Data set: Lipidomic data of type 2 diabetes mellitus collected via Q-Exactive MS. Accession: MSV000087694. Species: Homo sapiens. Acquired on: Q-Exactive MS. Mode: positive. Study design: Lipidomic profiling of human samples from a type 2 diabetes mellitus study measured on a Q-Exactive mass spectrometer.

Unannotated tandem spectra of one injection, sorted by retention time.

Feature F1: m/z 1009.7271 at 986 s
high (> 50 %): 184.0731. mid (10–50 %): 86.0969	815.6988. low (≤ 10 %): 124.9998	816.7017.

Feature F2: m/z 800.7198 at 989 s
high (> 50 %): 184.0732	564.6439. mid (10–50 %): 86.0970	116.9682	195.0360	237.0828	565.6473. low (≤ 10 %): 124.9999.

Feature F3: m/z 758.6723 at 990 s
high (> 50 %): 184.0732	564.6439. mid (10–50 %): 86.0970	282.2788	565.6469. low (≤ 10 %): 57.0707	60.0816	71.0863	124.9999	185.0765	283.2822	361.2741.

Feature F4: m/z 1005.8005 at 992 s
high (> 50 %): 282.2790	308.2945. mid (10–50 %): 280.2632	306.2788. low (≤ 10 %): 79.0549	81.0704	91.0548	93.0702	95.0860	98.0602	184.0733	195.0363	283.2825	309.2975	583.5071	603.5358	609.5233.

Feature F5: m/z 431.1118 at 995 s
high (> 50 %): 116.9682	195.0360	237.0827. low (≤ 10 %): 92.0238	134.9785	152.9890	165.0910	238.0864.

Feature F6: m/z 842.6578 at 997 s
high (> 50 %): 116.9681	184.0731	195.0359. low (≤ 10 %): 86.0969	124.9998	134.9785	152.9891	185.0765	196.0392.

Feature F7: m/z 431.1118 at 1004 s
high (> 50 %): 116.9681	195.0359	237.0826. low (≤ 10 %): 134.9787	152.9890	165.0906	238.0854.

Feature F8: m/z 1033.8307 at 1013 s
high (> 50 %): 308.2943. mid (10–50 %): 282.2788	310.3099. low (≤ 10 %): 79.0548	81.0705	91.0547	93.0702	95.0860	309.2976	311.3131	609.5228	611.5385.

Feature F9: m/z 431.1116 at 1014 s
high (> 50 %): 116.9681	195.0360	237.0826. low (≤ 10 %): 134.9782	152.9894	165.0906	238.0858.

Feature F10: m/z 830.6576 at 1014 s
high (> 50 %): 116.9681	184.0731	195.0359. mid (10–50 %): 593.6779	594.6813. low (≤ 10 %): 86.0969	124.9998	134.9785	152.9886	185.0769	196.0394	237.0826	592.6746.

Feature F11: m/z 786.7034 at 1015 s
high (> 50 %): 592.6747. mid (10–50 %): 184.0731	593.6781. low (≤ 10 %): 57.0707	71.0862	86.0969	284.3306	340.3936.

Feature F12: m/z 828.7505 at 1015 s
high (> 50 %): 592.6746. mid (10–50 %): 116.9681	195.0359	237.0825	593.6778. low (≤ 10 %): 184.0731	284.3309	340.3933.

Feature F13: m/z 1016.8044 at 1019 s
high (> 50 %): 308.2945. mid (10–50 %): 282.2790	310.3102. low (≤ 10 %): 79.0548	81.0705	91.0546	93.0703	95.0859	98.0603	120.9664	309.2976	311.3137	609.5250	611.5401.

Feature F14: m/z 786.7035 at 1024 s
high (> 50 %): 184.0731	592.6746. mid (10–50 %): 593.6779. low (≤ 10 %): 57.0708	71.0862	86.0969	92.0223	116.9681	124.9998	195.0356	284.3320	324.3251	325.3288	326.3317	340.3923.

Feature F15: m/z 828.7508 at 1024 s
high (> 50 %): 592.6747. mid (10–50 %): 116.9681	195.0359	237.0826	593.6780. low (≤ 10 %): 71.0862	134.9785	184.0732	284.3307	340.3935.

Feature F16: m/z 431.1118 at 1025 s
high (> 50 %): 116.9682	195.0360	237.0827. low (≤ 10 %): 134.9786	152.9892	196.0390.

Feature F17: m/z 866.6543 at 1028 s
high (> 50 %): 217.0177	672.6255. mid (10–50 %): 673.6285. low (≤ 10 %): 67.0549	81.0704	93.0703	95.0860	116.9679	195.0359.

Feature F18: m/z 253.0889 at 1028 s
high (> 50 %): 59.0612	108.9268	116.9681. mid (10–50 %): 126.9371	132.9629	168.9837	195.0359. low (≤ 10 %): 90.9164	92.0230	150.9554	150.9734	193.0022	211.0300.

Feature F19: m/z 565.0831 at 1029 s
high (> 50 %): 116.9681	195.0360	371.0540. low (≤ 10 %): 118.9838	134.9785	159.0146	161.0303	184.8559	192.8976	196.0396	268.9492	310.9969	329.0071	353.0432	372.0584.

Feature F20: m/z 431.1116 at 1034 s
high (> 50 %): 116.9682	195.0360	237.0826. low (≤ 10 %): 92.0216	134.9783	152.9887	238.0860.

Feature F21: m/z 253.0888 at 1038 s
high (> 50 %): 59.0612	108.9268	116.9681. mid (10–50 %): 126.9369	132.9628	168.9838	195.0359. low (≤ 10 %): 90.9164	92.0203	150.9556	150.9730	193.0028	211.0304.

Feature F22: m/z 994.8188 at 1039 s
high (> 50 %): 310.3099. mid (10–50 %): 184.0732	282.2787	308.2944. low (≤ 10 %): 69.0706	79.0548	81.0705	86.0970	93.0704	95.0859	121.1012	124.9999	307.2993	309.2975	311.3134	324.3255	587.5397.

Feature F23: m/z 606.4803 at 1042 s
high (> 50 %): 116.9681	195.0359. mid (10–50 %): 59.0611	217.0178	412.4510. low (≤ 10 %): 57.0707	67.0549	69.0706	71.0863	81.0704	83.0860	85.1017	92.0235	95.0859	97.1016	196.0392	218.0213	268.2998	282.3148	296.3310	300.3256	340.3929.

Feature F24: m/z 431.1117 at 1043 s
high (> 50 %): 116.9681	195.0360	237.0826. low (≤ 10 %): 134.9786	152.9887	196.0397	238.0863.

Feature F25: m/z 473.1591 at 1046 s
high (> 50 %): 116.9682	195.0361	237.0828. low (≤ 10 %): 92.0183	92.0244	134.9789	152.9889	164.1432	196.0394	238.0856	413.2655.

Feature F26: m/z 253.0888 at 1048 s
high (> 50 %): 59.0612	108.9268	116.9681. mid (10–50 %): 126.9372	132.9629	168.9838	195.0360. low (≤ 10 %): 90.9164	150.9558	150.9736	193.0032	211.0307.

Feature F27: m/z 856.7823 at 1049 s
high (> 50 %): 620.7059. mid (10–50 %): 116.9681	195.0359	237.0826	621.7093. low (≤ 10 %): 68.9682	71.0862	312.3623	340.3932.

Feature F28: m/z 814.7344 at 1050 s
high (> 50 %): 620.7059. mid (10–50 %): 184.0731	621.7090. low (≤ 10 %): 57.0706	68.9680	71.0862	86.0969	124.9998	312.3621	340.3929.

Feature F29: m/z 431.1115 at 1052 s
high (> 50 %): 116.9681	195.0360	237.0826. low (≤ 10 %): 92.0206	134.9786	152.9891	196.0396	238.0861.

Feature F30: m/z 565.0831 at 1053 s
high (> 50 %): 116.9681	195.0359	371.0538. low (≤ 10 %): 118.9838	134.9785	159.0147	184.8554	192.8973	196.0395	268.9496	310.9963	329.0066	353.0430	372.0562.

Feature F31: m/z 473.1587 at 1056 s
high (> 50 %): 116.9681	195.0359	237.0826. low (≤ 10 %): 92.0190	92.0250	134.9784	238.0864	413.2689.

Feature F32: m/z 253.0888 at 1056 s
high (> 50 %): 59.0612	108.9268	116.9681. mid (10–50 %): 132.9629	168.9838	195.0360. low (≤ 10 %): 90.9165	126.9369	150.9557	150.9731	193.0035	211.0309.

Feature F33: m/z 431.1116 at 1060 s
high (> 50 %): 116.9682	195.0360	237.0827. low (≤ 10 %): 134.9783	152.9894	196.0396	238.0868.

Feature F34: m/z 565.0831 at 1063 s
high (> 50 %): 116.9681	195.0359	371.0539. low (≤ 10 %): 118.9837	134.9783	152.9887	159.0148	184.8558	192.8972	196.0393	268.9492	310.9965	329.0068	353.0434	372.0581.

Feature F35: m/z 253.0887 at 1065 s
high (> 50 %): 59.0611	108.9267	116.9681	168.9837. mid (10–50 %): 126.9370	132.9629	195.0358. low (≤ 10 %): 90.9164	150.9556	150.9732	193.0026	211.0302.

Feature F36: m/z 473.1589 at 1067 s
high (> 50 %): 116.9681	195.0360	237.0827. low (≤ 10 %): 92.0178	92.0241	134.9785	152.9892.

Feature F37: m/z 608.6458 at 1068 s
high (> 50 %): 59.0612. low (≤ 10 %): 57.0707	71.0862	85.1014	89.0604	92.0244	284.3315	285.3346	550.5939.

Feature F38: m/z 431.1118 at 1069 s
high (> 50 %): 116.9682	195.0360	237.0827. low (≤ 10 %): 92.0218	134.9784	152.9888	196.0391	238.0861.

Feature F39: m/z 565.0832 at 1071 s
high (> 50 %): 116.9682	195.0360	371.0540. low (≤ 10 %): 57.0707	67.0549	71.0862	81.0705	83.0860	85.1017	95.0860	109.1014	118.9840	134.9783	159.0146	184.8559	196.0392	268.9491	310.9958	329.0068	353.0429	372.0581.

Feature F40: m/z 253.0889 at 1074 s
high (> 50 %): 59.0611	108.9268	116.9681. mid (10–50 %): 132.9629	168.9838	195.0359. low (≤ 10 %): 92.0228	126.9370	134.9785	150.9558	150.9730	193.0023	211.0308.

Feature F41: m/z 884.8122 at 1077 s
high (> 50 %): 648.7372. mid (10–50 %): 116.9681	195.0359	237.0827	649.7405. low (≤ 10 %): 71.0862	72.0829	81.0705	95.0860	340.3932	586.4780.

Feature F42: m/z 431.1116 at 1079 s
high (> 50 %): 116.9681	195.0360	237.0826. low (≤ 10 %): 92.0237	134.9785	152.9889	196.0399	238.0860.

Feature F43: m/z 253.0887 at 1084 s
high (> 50 %): 59.0612	108.9268	116.9682. mid (10–50 %): 132.9630	168.9838	195.0361. low (≤ 10 %): 90.9163	92.0224	126.9371	150.9559	150.9730	193.0028	211.0312.

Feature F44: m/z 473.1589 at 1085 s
high (> 50 %): 116.9681	195.0360	237.0827. low (≤ 10 %): 92.0226	134.9787	237.1066	238.0858.

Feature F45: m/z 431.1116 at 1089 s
high (> 50 %): 116.9681	195.0360	237.0826. low (≤ 10 %): 134.9786	152.9894	196.0383	238.0858.

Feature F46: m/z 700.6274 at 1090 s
high (> 50 %): 89.0060	143.0160. mid (10–50 %): 55.0187	115.0214	413.3080	683.5998. low (≤ 10 %): 57.0706	71.0861	73.0291	105.0007	144.0198	161.0264	414.3120	431.3158.

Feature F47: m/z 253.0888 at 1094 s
high (> 50 %): 59.0612	108.9268	168.9839. mid (10–50 %): 116.9682	126.9372	132.9630	195.0361. low (≤ 10 %): 150.9558	150.9734	193.0027	211.0309.

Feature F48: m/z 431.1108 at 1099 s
high (> 50 %): 116.9681	195.0360	237.0827. low (≤ 10 %): 92.0204	134.9786	152.9892	196.0399.

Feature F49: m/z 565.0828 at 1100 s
high (> 50 %): 116.9681	195.0359	371.0538. low (≤ 10 %): 118.9837	134.9783	159.0148	184.8558	192.8972	196.0390	268.9494	310.9963	329.0070	353.0437	372.0580.

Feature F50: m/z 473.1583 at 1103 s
high (> 50 %): 116.9682	195.0361	237.0827. low (≤ 10 %): 92.0232	134.9789	152.9895	238.0862.

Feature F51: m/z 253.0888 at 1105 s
high (> 50 %): 59.0612	108.9268	116.9682	168.9839. mid (10–50 %): 126.9372	132.9629	195.0360. low (≤ 10 %): 90.9164	92.0205	150.9557	150.9736	193.0027	211.0309.
